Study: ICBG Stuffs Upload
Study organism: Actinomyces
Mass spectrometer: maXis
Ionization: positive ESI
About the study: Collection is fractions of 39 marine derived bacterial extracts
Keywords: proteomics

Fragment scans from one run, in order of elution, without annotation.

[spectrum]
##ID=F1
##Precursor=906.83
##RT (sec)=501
95.09 : 162; 103.34 : 152
149.77 : 201; 154.99 : 156
158.47 : 182; 158.96 : 269
159.14 : 178; 213.10 : 146
226.95 : 999; 227.96 : 169
251.13 : 175; 268.97 : 243
307.22 : 178; 337.21 : 162
362.93 : 454; 417.93 : 146
418.49 : 162; 430.91 : 765
565.12 : 159; 793.91 : 169
843.34 : 149; 904.27 : 178

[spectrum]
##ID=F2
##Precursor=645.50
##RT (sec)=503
90.98 : 297; 200.96 : 316
217.32 : 380; 222.90 : 297
226.95 : 290; 255.97 : 290
311.93 : 277; 312.88 : 277
351.74 : 309; 371.17 : 625
372.17 : 284; 373.18 : 303
391.29 : 322; 398.86 : 329
539.99 : 329; 586.52 : 335
600.17 : 290; 614.76 : 284
624.43 : 387; 627.71 : 387
643.44 : 574; 645.49 : 999

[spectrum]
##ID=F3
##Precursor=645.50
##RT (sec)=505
123.11 : 197; 158.97 : 252
181.12 : 190; 223.63 : 217
244.99 : 232; 300.91 : 178
371.16 : 248; 372.16 : 174
407.97 : 201; 612.43 : 178
612.91 : 178; 642.45 : 267
642.59 : 391; 642.89 : 178
643.09 : 225; 643.17 : 205
643.42 : 298; 643.52 : 263
643.56 : 391; 643.63 : 345
643.89 : 205; 645.49 : 999

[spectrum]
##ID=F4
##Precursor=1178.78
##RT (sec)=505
158.96 : 253; 226.95 : 999
227.00 : 270; 227.94 : 264
243.92 : 333; 294.93 : 339
362.92 : 304; 398.92 : 304
430.91 : 448; 444.20 : 304
480.77 : 253; 498.91 : 448
507.15 : 287; 513.37 : 270
515.41 : 253; 566.89 : 442
608.78 : 316; 616.97 : 316
702.86 : 494; 736.47 : 287
902.20 : 316; 934.86 : 276

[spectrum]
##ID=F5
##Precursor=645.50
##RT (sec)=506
129.61 : 327; 163.07 : 308
226.94 : 290; 229.12 : 302
254.98 : 351; 302.22 : 333
319.63 : 321; 321.19 : 290
380.87 : 327; 402.88 : 290
421.30 : 327; 443.20 : 308
521.81 : 345; 596.71 : 413
608.39 : 308; 609.16 : 395
610.85 : 290; 611.38 : 333
611.93 : 302; 628.17 : 327
643.79 : 407; 645.50 : 999

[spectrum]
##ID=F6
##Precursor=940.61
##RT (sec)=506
90.97 : 292; 98.99 : 286
158.96 : 263; 167.10 : 298
226.95 : 999; 258.38 : 280
277.14 : 275; 298.92 : 304
339.07 : 275; 349.20 : 292
421.93 : 298; 437.20 : 263
447.36 : 257; 449.16 : 251
471.49 : 275; 504.20 : 310
662.42 : 613; 679.04 : 304
736.51 : 298; 940.59 : 683
940.60 : 724; 940.69 : 269

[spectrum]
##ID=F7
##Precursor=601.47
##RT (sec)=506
90.98 : 276; 136.64 : 271
158.96 : 218; 193.11 : 255
225.20 : 213; 267.76 : 324
292.97 : 239; 298.91 : 244
310.84 : 218; 350.06 : 266
363.99 : 213; 389.26 : 234
399.19 : 239; 539.47 : 250
586.49 : 255; 597.85 : 303
598.50 : 223; 599.39 : 266
599.48 : 388; 599.53 : 393
599.54 : 282; 601.46 : 999

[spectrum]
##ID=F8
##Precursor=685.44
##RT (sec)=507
226.94 : 122; 230.93 : 79
285.11 : 79; 289.21 : 62
349.50 : 69; 371.18 : 69
402.30 : 85; 420.85 : 65
499.37 : 65; 528.49 : 63
617.52 : 63; 619.34 : 69
650.42 : 179; 651.45 : 76
663.44 : 99; 663.81 : 83
682.47 : 75; 683.60 : 72
685.31 : 76; 685.44 : 999
685.54 : 198; 685.59 : 139

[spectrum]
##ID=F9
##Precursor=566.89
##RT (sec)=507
126.97 : 288; 132.68 : 264
137.15 : 282; 158.10 : 300
158.96 : 999; 159.02 : 264
171.24 : 392; 207.14 : 282
226.95 : 968; 227.98 : 276
250.15 : 306; 267.25 : 270
294.17 : 276; 361.60 : 257
405.33 : 294; 436.07 : 270
482.87 : 300; 563.37 : 337
563.44 : 270; 564.37 : 288
564.38 : 264; 565.37 : 429

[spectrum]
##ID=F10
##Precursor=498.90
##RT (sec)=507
105.78 : 350; 133.09 : 342
145.03 : 357; 158.97 : 999
159.97 : 293; 159.99 : 293
162.94 : 685; 172.14 : 300
184.89 : 828; 226.95 : 557
241.15 : 392; 254.14 : 300
299.20 : 307; 323.86 : 300
331.15 : 407; 338.91 : 300
399.23 : 307; 415.19 : 300
455.18 : 321; 473.28 : 407
496.84 : 328; 497.32 : 557

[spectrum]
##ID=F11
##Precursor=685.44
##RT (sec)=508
90.98 : 97; 108.09 : 77
158.92 : 62; 167.05 : 66
176.14 : 62; 213.13 : 66
390.88 : 64; 443.16 : 75
546.44 : 68; 583.37 : 66
587.50 : 68; 643.41 : 79
650.42 : 120; 650.86 : 67
650.91 : 89; 651.96 : 93
655.47 : 63; 667.41 : 59
682.42 : 63; 683.46 : 82
685.44 : 999; 685.55 : 77

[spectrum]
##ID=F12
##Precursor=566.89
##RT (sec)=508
90.98 : 169; 111.20 : 136
133.45 : 152; 136.23 : 146
136.83 : 136; 153.51 : 185
158.97 : 999; 159.00 : 162
175.04 : 146; 178.38 : 152
181.05 : 155; 195.02 : 139
226.95 : 304; 227.95 : 139
237.30 : 175; 291.12 : 136
365.18 : 142; 407.22 : 139
418.23 : 136; 534.46 : 165
565.32 : 142; 566.54 : 149

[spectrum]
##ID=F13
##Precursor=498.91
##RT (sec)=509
52.24 : 146; 95.12 : 192
118.05 : 188; 158.96 : 999
159.96 : 184; 179.08 : 155
226.95 : 180; 227.97 : 163
230.92 : 176; 253.14 : 176
313.21 : 188; 325.21 : 155
333.15 : 180; 353.23 : 171
367.25 : 167; 385.30 : 188
392.32 : 180; 441.33 : 150
443.32 : 171; 478.26 : 159
496.30 : 205; 496.84 : 205

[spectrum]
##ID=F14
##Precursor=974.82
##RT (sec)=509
137.00 : 171; 158.96 : 597
175.03 : 163; 197.97 : 209
225.15 : 160; 226.95 : 999
227.95 : 182; 243.93 : 194
248.64 : 160; 310.12 : 163
311.25 : 209; 352.43 : 194
362.93 : 680; 430.91 : 593
457.32 : 220; 498.89 : 190
503.00 : 167; 601.22 : 160
634.88 : 224; 666.12 : 167
697.41 : 220; 914.49 : 186

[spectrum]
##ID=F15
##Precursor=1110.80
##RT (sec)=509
135.02 : 317; 146.84 : 305
158.96 : 365; 158.99 : 287
180.61 : 353; 187.09 : 269
205.14 : 293; 226.95 : 748
294.93 : 371; 362.92 : 341
412.85 : 323; 430.91 : 999
439.13 : 311; 449.36 : 275
480.70 : 311; 501.39 : 287
528.78 : 299; 566.88 : 485
611.87 : 353; 739.51 : 341
754.95 : 293; 829.78 : 311

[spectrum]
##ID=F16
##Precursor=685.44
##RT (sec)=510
109.10 : 46; 127.04 : 53
158.96 : 70; 164.94 : 53
175.92 : 47; 221.12 : 50
226.96 : 87; 321.89 : 54
331.28 : 60; 388.92 : 48
403.21 : 59; 454.31 : 56
571.51 : 46; 597.85 : 53
659.87 : 51; 668.17 : 50
683.54 : 72; 683.65 : 67
685.44 : 999; 685.53 : 94
685.57 : 85; 685.82 : 48

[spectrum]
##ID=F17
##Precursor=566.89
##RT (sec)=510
58.26 : 166; 137.68 : 166
158.97 : 541; 159.97 : 182
177.16 : 209; 181.12 : 186
218.91 : 201; 226.95 : 999
227.31 : 178; 227.96 : 174
230.93 : 186; 240.97 : 197
281.13 : 166; 293.89 : 217
453.19 : 182; 510.79 : 233
514.89 : 237; 560.69 : 237
563.36 : 213; 564.33 : 162
564.63 : 158; 565.34 : 170

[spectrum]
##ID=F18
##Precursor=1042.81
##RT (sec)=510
59.78 : 251; 61.95 : 203
133.02 : 175; 158.96 : 287
226.95 : 999; 227.00 : 183
294.94 : 318; 320.15 : 171
362.92 : 462; 375.28 : 211
375.35 : 175; 392.13 : 175
427.97 : 211; 430.91 : 529
498.91 : 215; 546.37 : 279
566.89 : 239; 685.44 : 283
685.76 : 211; 705.56 : 179
755.68 : 175; 773.15 : 187

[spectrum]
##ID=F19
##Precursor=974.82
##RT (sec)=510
110.52 : 77; 135.00 : 131
158.96 : 131; 163.15 : 82
167.18 : 79; 189.08 : 86
226.95 : 999; 246.99 : 111
294.94 : 86; 301.19 : 95
362.93 : 300; 363.93 : 80
364.94 : 86; 397.23 : 108
430.92 : 155; 431.93 : 82
434.89 : 84; 477.14 : 80
498.89 : 86; 566.89 : 110
840.68 : 86; 869.81 : 84

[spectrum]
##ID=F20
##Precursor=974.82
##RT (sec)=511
158.97 : 298; 162.55 : 150
221.11 : 126; 226.95 : 999
237.11 : 131; 283.07 : 153
294.94 : 159; 315.13 : 145
361.57 : 142; 362.93 : 255
430.91 : 224; 431.91 : 148
498.91 : 178; 502.79 : 131
505.39 : 118; 539.09 : 126
567.90 : 129; 659.30 : 123
783.32 : 118; 865.33 : 118
914.52 : 118; 970.47 : 123

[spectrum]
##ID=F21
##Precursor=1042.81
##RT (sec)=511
89.96 : 153; 142.57 : 168
158.96 : 131; 226.95 : 999
294.94 : 339; 298.93 : 144
362.93 : 287; 365.14 : 137
371.17 : 147; 377.27 : 144
430.91 : 541; 472.23 : 165
498.91 : 217; 581.35 : 165
625.56 : 134; 634.86 : 174
682.32 : 144; 686.45 : 134
755.40 : 153; 769.46 : 134
815.55 : 137; 897.07 : 134

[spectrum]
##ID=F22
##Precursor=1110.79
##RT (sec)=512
158.97 : 270; 226.95 : 999
311.94 : 254; 362.92 : 425
364.93 : 237; 406.90 : 254
430.92 : 596; 431.36 : 276
447.22 : 226; 452.26 : 298
473.60 : 265; 495.18 : 226
498.89 : 331; 566.89 : 414
633.07 : 248; 634.93 : 248
645.62 : 232; 702.88 : 276
782.57 : 232; 822.81 : 243
949.49 : 226; 1109.22 : 265

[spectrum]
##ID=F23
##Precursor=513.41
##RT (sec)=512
66.59 : 269; 107.98 : 250
175.04 : 275; 179.34 : 211
188.99 : 282; 226.95 : 288
229.00 : 230; 252.88 : 218
279.24 : 320; 303.15 : 224
356.64 : 314; 371.23 : 218
384.26 : 288; 400.33 : 282
417.28 : 237; 422.83 : 211
443.20 : 282; 446.41 : 199
453.47 : 269; 458.32 : 199
511.41 : 269; 513.41 : 999

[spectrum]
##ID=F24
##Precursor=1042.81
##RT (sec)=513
109.97 : 170; 158.96 : 266
226.95 : 999; 228.96 : 170
262.95 : 163; 270.97 : 270
362.93 : 220; 383.25 : 173
429.69 : 206; 430.92 : 186
434.90 : 160; 473.27 : 173
498.91 : 193; 540.78 : 163
634.87 : 210; 685.42 : 260
742.94 : 183; 769.88 : 170
770.85 : 153; 832.13 : 193
840.70 : 170; 1038.82 : 160

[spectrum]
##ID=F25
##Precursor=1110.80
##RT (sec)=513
60.50 : 220; 149.04 : 225
157.08 : 210; 158.96 : 210
226.95 : 999; 232.36 : 215
239.19 : 245; 329.37 : 260
362.93 : 470; 422.91 : 210
430.92 : 415; 477.83 : 265
498.90 : 365; 530.87 : 235
566.88 : 669; 572.35 : 220
634.88 : 405; 782.66 : 240
799.13 : 240; 906.58 : 245
1087.25 : 215; 1102.68 : 220

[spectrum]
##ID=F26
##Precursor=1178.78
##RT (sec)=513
50.20 : 374; 158.97 : 640
161.53 : 343; 190.05 : 389
226.95 : 999; 270.98 : 381
311.93 : 381; 362.93 : 602
371.18 : 389; 399.23 : 465
430.92 : 610; 461.28 : 389
498.89 : 976; 514.29 : 359
540.83 : 458; 545.47 : 359
566.89 : 579; 634.88 : 427
702.87 : 343; 706.84 : 343
733.34 : 374; 879.19 : 359

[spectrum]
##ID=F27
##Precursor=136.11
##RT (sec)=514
92.05 : 355; 106.06 : 221
107.06 : 293; 120.08 : 433
121.09 : 999; 121.17 : 46
136.11 : 762

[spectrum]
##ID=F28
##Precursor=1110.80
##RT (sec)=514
97.05 : 263; 131.41 : 275
153.36 : 245; 158.96 : 532
226.95 : 999; 270.98 : 245
343.26 : 292; 362.92 : 380
430.91 : 637; 439.87 : 304
498.91 : 263; 499.92 : 286
518.14 : 310; 565.15 : 245
566.90 : 350; 694.04 : 275
702.97 : 251; 840.66 : 333
914.89 : 321; 1008.63 : 251
1015.42 : 263; 1109.23 : 315

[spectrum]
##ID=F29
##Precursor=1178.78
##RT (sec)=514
59.28 : 276; 158.97 : 396
185.01 : 327; 198.82 : 264
226.95 : 785; 226.98 : 346
282.11 : 276; 357.20 : 320
362.93 : 490; 363.92 : 346
385.17 : 295; 399.25 : 289
430.91 : 999; 498.91 : 446
566.88 : 628; 592.34 : 346
623.50 : 276; 634.86 : 565
688.63 : 270; 874.16 : 270
893.24 : 377; 906.74 : 302

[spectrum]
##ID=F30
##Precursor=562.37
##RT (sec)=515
90.98 : 298; 135.00 : 264
136.05 : 298; 140.04 : 277
158.97 : 631; 181.09 : 354
199.14 : 305; 226.95 : 922
243.12 : 375; 263.12 : 291
264.16 : 409; 427.28 : 264
461.31 : 423; 526.78 : 319
538.28 : 347; 558.45 : 305
559.42 : 284; 559.45 : 486
559.49 : 451; 560.44 : 277
560.47 : 562; 562.37 : 999

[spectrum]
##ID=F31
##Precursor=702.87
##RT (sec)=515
62.03 : 110; 90.98 : 98
106.90 : 98; 132.90 : 92
158.96 : 389; 164.01 : 96
177.11 : 104; 192.14 : 88
226.95 : 999; 227.95 : 88
239.12 : 90; 255.13 : 88
279.13 : 92; 294.94 : 182
362.92 : 141; 392.97 : 94
525.37 : 133; 682.81 : 121
691.95 : 102; 699.56 : 160
700.94 : 96; 703.14 : 90

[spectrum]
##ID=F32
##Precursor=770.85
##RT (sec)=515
103.14 : 114; 158.96 : 345
201.20 : 116; 223.68 : 135
226.95 : 999; 227.10 : 119
227.96 : 128; 294.94 : 177
357.23 : 147; 373.17 : 105
420.90 : 126; 430.91 : 102
437.28 : 121; 449.25 : 109
465.22 : 109; 479.23 : 109
522.77 : 102; 528.37 : 121
710.60 : 114; 735.95 : 123
767.65 : 168; 769.33 : 109

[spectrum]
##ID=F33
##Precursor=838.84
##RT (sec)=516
113.26 : 126; 158.97 : 419
162.98 : 150; 173.07 : 226
217.03 : 157; 226.02 : 126
226.95 : 999; 294.94 : 136
306.18 : 131; 330.07 : 112
341.26 : 121; 342.93 : 117
362.93 : 438; 430.91 : 278
497.09 : 121; 498.90 : 114
566.91 : 117; 567.88 : 119
836.06 : 155; 838.51 : 152
838.57 : 214; 838.61 : 124

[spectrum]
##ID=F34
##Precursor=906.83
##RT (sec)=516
158.96 : 435; 203.00 : 116
226.95 : 999; 227.98 : 143
245.39 : 116; 261.11 : 130
294.94 : 146; 321.86 : 151
357.27 : 140; 361.24 : 124
362.93 : 419; 369.17 : 178
381.32 : 151; 430.91 : 313
503.36 : 132; 532.88 : 197
617.81 : 140; 619.54 : 135
675.29 : 157; 826.76 : 122
903.12 : 149; 907.10 : 119

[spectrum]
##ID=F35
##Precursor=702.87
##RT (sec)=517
49.32 : 110; 77.74 : 112
90.98 : 128; 123.08 : 117
136.12 : 112; 158.96 : 337
177.02 : 125; 207.11 : 106
226.95 : 999; 227.95 : 165
342.72 : 110; 590.50 : 110
591.40 : 123; 613.18 : 123
645.46 : 114; 665.93 : 132
682.48 : 141; 684.96 : 143
699.47 : 121; 699.97 : 106
700.58 : 141; 702.81 : 141

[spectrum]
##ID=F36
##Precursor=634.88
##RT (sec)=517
85.84 : 160; 93.89 : 150
158.97 : 999; 159.98 : 163
160.97 : 200; 161.14 : 173
165.06 : 163; 177.11 : 146
226.95 : 693; 227.02 : 150
227.95 : 196; 277.07 : 173
277.16 : 146; 294.93 : 153
366.93 : 176; 433.30 : 173
569.32 : 166; 577.39 : 163
604.90 : 156; 627.41 : 170
633.33 : 160; 634.56 : 196

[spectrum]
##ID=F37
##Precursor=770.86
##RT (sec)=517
54.54 : 115; 79.87 : 125
90.98 : 122; 135.00 : 108
158.96 : 306; 226.70 : 115
226.95 : 999; 227.95 : 110
294.94 : 120; 341.12 : 115
362.92 : 169; 366.90 : 167
430.95 : 113; 516.84 : 136
544.29 : 122; 545.48 : 115
609.64 : 129; 741.49 : 113
745.19 : 136; 745.51 : 134
745.65 : 143; 771.01 : 120

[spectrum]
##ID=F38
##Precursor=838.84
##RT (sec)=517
90.98 : 130; 118.89 : 164
123.11 : 128; 158.96 : 222
160.91 : 138; 226.95 : 999
228.95 : 125; 260.93 : 120
294.94 : 151; 298.91 : 123
336.19 : 118; 362.93 : 544
363.20 : 125; 363.93 : 128
430.91 : 199; 431.92 : 118
498.38 : 130; 507.37 : 118
524.84 : 130; 635.41 : 130
674.44 : 125; 810.74 : 112

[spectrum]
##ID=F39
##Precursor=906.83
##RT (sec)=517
71.14 : 153; 145.00 : 135
158.97 : 132; 226.95 : 999
227.96 : 132; 230.05 : 173
243.96 : 132; 294.94 : 159
298.86 : 135; 362.93 : 455
364.91 : 144; 389.33 : 141
424.27 : 153; 426.83 : 141
430.91 : 288; 581.31 : 179
592.84 : 159; 656.94 : 138
660.38 : 138; 822.37 : 147
872.56 : 170; 902.61 : 135

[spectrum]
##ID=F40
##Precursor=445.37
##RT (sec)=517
63.73 : 158; 74.99 : 172
142.94 : 158; 178.99 : 145
209.08 : 242; 251.13 : 176
252.77 : 141; 253.14 : 194
299.16 : 132; 299.63 : 145
331.50 : 158; 342.21 : 220
373.29 : 163; 375.14 : 110
378.66 : 141; 381.29 : 163
437.98 : 132; 443.26 : 106
443.30 : 136; 445.25 : 163
445.32 : 207; 445.37 : 999

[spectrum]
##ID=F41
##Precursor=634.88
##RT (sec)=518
76.05 : 129; 90.98 : 126
133.11 : 136; 158.96 : 999
159.97 : 158; 178.92 : 129
181.08 : 175; 188.99 : 136
208.94 : 200; 226.61 : 152
226.80 : 139; 226.95 : 692
227.09 : 158; 303.14 : 181
311.30 : 171; 324.95 : 129
352.88 : 129; 417.32 : 133
564.02 : 178; 567.48 : 133
590.72 : 191; 609.74 : 175

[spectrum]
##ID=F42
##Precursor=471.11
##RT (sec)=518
77.68 : 180; 87.80 : 207
88.98 : 154; 96.86 : 163
116.06 : 664; 128.14 : 185
135.00 : 163; 158.96 : 180
172.12 : 999; 173.12 : 409
174.10 : 194; 178.02 : 277
200.87 : 185; 209.99 : 216
217.14 : 167; 227.47 : 224
271.15 : 185; 359.26 : 216
360.05 : 154; 416.22 : 145
469.39 : 202; 471.10 : 180

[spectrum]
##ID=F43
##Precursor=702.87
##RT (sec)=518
97.10 : 172; 132.33 : 192
145.93 : 163; 158.96 : 384
226.78 : 166; 226.95 : 999
227.95 : 348; 263.13 : 172
273.20 : 156; 277.18 : 172
294.94 : 234; 307.18 : 169
330.26 : 150; 352.89 : 172
362.93 : 169; 454.29 : 199
457.63 : 199; 645.44 : 163
672.62 : 192; 683.44 : 156
699.44 : 160; 702.52 : 166

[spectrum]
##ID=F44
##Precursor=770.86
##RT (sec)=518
71.13 : 109; 90.98 : 102
158.96 : 455; 181.57 : 117
205.07 : 102; 207.14 : 111
226.95 : 999; 257.06 : 117
293.13 : 102; 362.92 : 128
393.26 : 126; 394.82 : 105
398.83 : 109; 488.83 : 102
502.39 : 105; 599.38 : 113
695.74 : 109; 725.50 : 122
735.44 : 141; 750.19 : 111
767.47 : 117; 768.67 : 111

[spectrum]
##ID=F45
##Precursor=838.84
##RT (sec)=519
90.97 : 98; 113.06 : 109
113.39 : 76; 123.22 : 115
127.88 : 78; 153.06 : 89
158.96 : 395; 161.02 : 78
224.94 : 111; 226.95 : 999
228.98 : 82; 237.14 : 74
362.92 : 185; 363.00 : 82
430.91 : 169; 498.93 : 82
601.54 : 78; 616.42 : 89
783.88 : 80; 821.76 : 85
838.67 : 119; 839.01 : 85

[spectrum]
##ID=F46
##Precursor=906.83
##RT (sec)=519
53.16 : 238; 142.03 : 168
158.00 : 221; 158.97 : 386
226.95 : 999; 227.95 : 245
238.22 : 182; 245.10 : 189
294.94 : 203; 311.30 : 165
312.02 : 172; 324.30 : 182
362.93 : 252; 369.26 : 175
420.89 : 165; 430.91 : 379
469.36 : 182; 498.91 : 203
740.10 : 165; 795.66 : 210
862.49 : 179; 906.58 : 175

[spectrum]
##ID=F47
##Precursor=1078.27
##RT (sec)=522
120.99 : 504; 149.06 : 398
158.96 : 424; 226.95 : 893
227.67 : 398; 232.89 : 433
263.16 : 460; 285.05 : 371
295.17 : 469; 343.30 : 433
430.91 : 522; 463.34 : 389
515.00 : 460; 667.90 : 415
699.53 : 362; 738.49 : 389
770.80 : 371; 861.09 : 371
893.84 : 389; 924.69 : 380
1057.53 : 380; 1078.28 : 999

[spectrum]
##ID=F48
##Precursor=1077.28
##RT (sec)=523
52.14 : 292; 135.00 : 285
158.96 : 374; 184.94 : 347
216.92 : 306; 226.95 : 999
235.11 : 299; 270.82 : 353
294.94 : 306; 299.07 : 347
310.79 : 306; 329.24 : 435
362.93 : 320; 385.01 : 306
410.83 : 387; 521.97 : 272
533.31 : 285; 558.79 : 272
586.78 : 279; 831.08 : 285
1077.18 : 401; 1077.26 : 809

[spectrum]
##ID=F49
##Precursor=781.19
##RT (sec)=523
65.21 : 398; 156.44 : 398
197.09 : 338; 219.10 : 330
226.95 : 999; 230.96 : 338
395.80 : 390; 444.40 : 346
495.25 : 398; 501.79 : 390
508.35 : 330; 512.41 : 353
516.85 : 346; 687.38 : 346
736.99 : 443; 778.55 : 338
778.86 : 383; 779.20 : 368
779.52 : 488; 779.67 : 488
781.18 : 714; 781.39 : 323

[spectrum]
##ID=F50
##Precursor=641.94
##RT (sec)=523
175.04 : 292; 178.99 : 313
184.89 : 238; 196.07 : 270
322.20 : 281; 361.22 : 248
362.87 : 373; 368.82 : 275
372.17 : 248; 459.35 : 248
529.46 : 243; 559.86 : 259
563.38 : 238; 570.24 : 238
581.37 : 265; 605.41 : 351
638.73 : 281; 639.53 : 421
640.08 : 243; 640.41 : 605
641.58 : 427; 641.94 : 999

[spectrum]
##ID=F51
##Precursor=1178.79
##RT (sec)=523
47.90 : 234; 68.47 : 301
158.97 : 430; 226.95 : 999
226.98 : 201; 294.93 : 306
362.93 : 287; 362.97 : 244
363.94 : 210; 416.29 : 196
431.01 : 239; 431.91 : 311
505.18 : 215; 556.89 : 263
566.87 : 249; 566.91 : 330
608.38 : 239; 651.79 : 225
795.31 : 201; 829.29 : 349
1001.86 : 196; 1064.56 : 220

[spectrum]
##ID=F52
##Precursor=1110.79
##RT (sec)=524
107.71 : 139; 126.10 : 166
158.97 : 282; 187.94 : 146
226.95 : 999; 362.93 : 622
363.94 : 143; 430.91 : 520
431.90 : 279; 437.20 : 150
499.36 : 150; 506.44 : 156
511.25 : 139; 541.53 : 187
567.91 : 160; 592.87 : 156
634.89 : 207; 637.50 : 139
672.42 : 146; 818.87 : 180
874.14 : 146; 1022.73 : 150

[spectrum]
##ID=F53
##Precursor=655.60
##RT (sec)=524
82.03 : 331; 195.09 : 352
219.14 : 387; 226.95 : 999
257.14 : 338; 270.98 : 464
302.21 : 359; 304.24 : 464
317.15 : 317; 333.22 : 324
336.94 : 324; 423.20 : 345
459.31 : 310; 485.30 : 345
583.50 : 310; 590.07 : 506
614.72 : 366; 634.72 : 366
652.79 : 310; 655.47 : 352
655.59 : 366; 655.92 : 373

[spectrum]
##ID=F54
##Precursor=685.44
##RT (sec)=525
90.38 : 126; 126.82 : 119
158.59 : 162; 167.09 : 119
196.28 : 124; 223.11 : 119
226.95 : 159; 235.02 : 119
237.11 : 144; 253.11 : 124
551.10 : 121; 551.42 : 124
575.96 : 142; 594.21 : 139
599.35 : 144; 667.77 : 126
682.80 : 119; 683.54 : 207
683.60 : 202; 685.44 : 999
685.60 : 142; 685.63 : 134

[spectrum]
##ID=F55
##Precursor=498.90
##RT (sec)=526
71.45 : 261; 90.98 : 280
93.38 : 188; 107.95 : 198
109.10 : 198; 158.53 : 256
158.96 : 430; 159.98 : 203
162.94 : 251; 193.09 : 217
223.09 : 188; 226.95 : 999
277.14 : 236; 296.99 : 236
346.81 : 188; 358.89 : 212
443.33 : 198; 463.28 : 232
496.32 : 217; 496.41 : 251
496.84 : 251; 497.35 : 222

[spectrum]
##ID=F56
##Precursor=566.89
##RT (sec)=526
46.79 : 157; 90.98 : 154
100.89 : 168; 104.74 : 150
107.64 : 212; 158.96 : 549
160.96 : 154; 161.01 : 165
167.08 : 154; 181.16 : 190
186.81 : 146; 188.98 : 150
191.07 : 201; 216.97 : 150
226.95 : 999; 227.95 : 322
309.34 : 198; 449.29 : 205
465.31 : 150; 501.46 : 165
563.32 : 161; 566.70 : 168

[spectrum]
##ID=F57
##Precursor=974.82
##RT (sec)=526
52.91 : 132; 82.75 : 142
132.15 : 116; 135.00 : 119
145.73 : 124; 158.97 : 396
159.97 : 148; 218.92 : 119
226.95 : 999; 228.96 : 116
301.21 : 109; 322.17 : 127
325.20 : 124; 362.93 : 378
363.01 : 114; 402.08 : 109
413.16 : 122; 430.92 : 362
465.29 : 109; 499.44 : 114
632.36 : 122; 974.49 : 114

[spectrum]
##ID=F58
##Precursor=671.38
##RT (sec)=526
90.98 : 254; 195.85 : 292
200.95 : 330; 226.95 : 605
233.19 : 243; 235.06 : 254
283.26 : 794; 294.95 : 254
311.29 : 459; 606.40 : 324
648.28 : 248; 653.46 : 292
654.60 : 270; 663.03 : 319
664.41 : 281; 666.58 : 297
667.78 : 454; 669.17 : 275
669.46 : 302; 669.58 : 626
669.74 : 265; 671.38 : 999

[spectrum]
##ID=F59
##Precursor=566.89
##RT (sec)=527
90.98 : 175; 135.00 : 146
140.11 : 121; 148.15 : 136
158.69 : 139; 158.96 : 874
159.97 : 125; 189.98 : 146
226.95 : 999; 259.02 : 150
267.28 : 153; 310.31 : 118
342.22 : 125; 343.24 : 139
365.92 : 150; 532.37 : 189
561.34 : 121; 563.39 : 175
564.35 : 182; 564.38 : 171
565.37 : 225; 566.71 : 146

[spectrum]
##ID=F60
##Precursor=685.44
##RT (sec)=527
158.96 : 145; 165.17 : 134
181.09 : 136; 212.00 : 119
226.96 : 123; 285.10 : 103
298.91 : 165; 329.26 : 139
332.21 : 108; 359.21 : 128
362.87 : 108; 400.20 : 112
526.11 : 108; 597.54 : 110
654.43 : 123; 678.00 : 108
682.45 : 112; 682.80 : 110
683.45 : 136; 683.61 : 163
685.44 : 999; 685.61 : 147

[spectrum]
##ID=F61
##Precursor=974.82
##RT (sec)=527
120.74 : 76; 135.01 : 85
161.98 : 85; 182.81 : 96
196.96 : 96; 218.08 : 73
221.17 : 85; 226.95 : 999
270.98 : 155; 280.14 : 72
294.94 : 73; 301.20 : 73
362.93 : 234; 430.91 : 187
437.19 : 85; 439.89 : 73
566.88 : 117; 581.49 : 83
602.33 : 75; 745.66 : 72
773.72 : 85; 940.50 : 93

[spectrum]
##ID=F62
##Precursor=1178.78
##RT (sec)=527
72.04 : 247; 150.98 : 247
181.08 : 264; 198.60 : 259
226.95 : 999; 273.07 : 300
329.24 : 259; 362.92 : 488
363.93 : 417; 430.92 : 517
498.90 : 505; 540.88 : 253
566.88 : 394; 567.12 : 247
569.06 : 270; 699.11 : 264
702.86 : 570; 751.91 : 276
875.00 : 270; 962.80 : 259
994.57 : 294; 1107.29 : 253

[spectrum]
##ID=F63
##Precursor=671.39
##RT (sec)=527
97.07 : 238; 128.95 : 212
145.07 : 246; 223.10 : 242
226.96 : 476; 237.11 : 225
239.85 : 212; 283.26 : 234
305.14 : 225; 311.29 : 389
362.92 : 216; 537.52 : 208
543.69 : 212; 641.45 : 225
646.46 : 242; 667.70 : 221
668.46 : 281; 669.41 : 242
669.59 : 372; 671.39 : 999
671.49 : 212; 671.57 : 333
